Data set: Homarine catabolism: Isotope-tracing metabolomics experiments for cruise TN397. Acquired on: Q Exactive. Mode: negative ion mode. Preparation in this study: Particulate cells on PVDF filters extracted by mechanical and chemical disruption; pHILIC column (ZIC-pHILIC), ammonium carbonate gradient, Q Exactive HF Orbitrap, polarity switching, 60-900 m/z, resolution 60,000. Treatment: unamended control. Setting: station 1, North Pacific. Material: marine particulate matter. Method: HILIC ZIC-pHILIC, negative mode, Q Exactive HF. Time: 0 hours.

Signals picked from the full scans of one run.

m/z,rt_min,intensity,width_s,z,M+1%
198.0782,20.16,1.7e5,38,-,-
110.0237,20.16,1.3e5,41,-,-
210.0592,20.16,1.3e5,25,-,-
119.0353,20.16,9.6e4,12,-,-
93.0196,20.16,8.2e4,11,-,-
181.0727,20.16,6.4e4,5,-,-
135.0385,20.16,6.3e4,24,-,-
190.0617,20.16,5.9e4,30,-,-
178.0730,20.16,5.8e4,6,-,-
153.0298,20.16,5.8e4,111,-,-
108.0323,20.16,5.7e4,24,-,-
127.0140,20.16,4.8e4,9,-,-
93.0083,20.17,5.2e5,93,-,-
146.0352,20.17,2.4e5,43,-,-
117.0196,20.17,1.6e5,7,-,-
61.9982,20.17,1.2e5,49,-,-
191.0934,20.17,1.1e5,23,-,-
73.0158,20.19,4.1e5,15,-,-
144.0559,20.19,2.2e5,35,-,-
172.0623,20.19,2.1e5,103,-,-
80.0242,20.19,7.4e4,28,-,-
219.0885,20.19,6.4e4,18,-,-
211.0736,20.19,5.9e4,18,-,-
144.0195,20.19,5.7e4,13,-,-
230.1048,20.19,5.6e4,50,-,-
124.0394,20.19,5.1e4,6,-,-
151.0617,20.20,1.1e5,40,-,-
61.0079,20.20,6.7e4,15,-,-
188.0938,20.20,4.9e4,7,-,-
255.1001,20.22,5.2e4,22,-,-
232.0838,20.22,4.8e4,15,-,-
114.0186,20.23,1.9e5,125,-,-
136.0143,20.23,5.3e4,11,-,-
122.0238,20.23,5.1e4,65,-,-
111.0383,20.23,4.3e4,15,-,-
184.0624,20.25,1.2e5,48,-,-
226.0734,20.25,5.3e4,9,-,-
218.0681,20.25,5.0e4,36,-,-
214.0816,20.27,8.6e4,12,-,-
136.9392,20.27,8.3e4,7,-,-
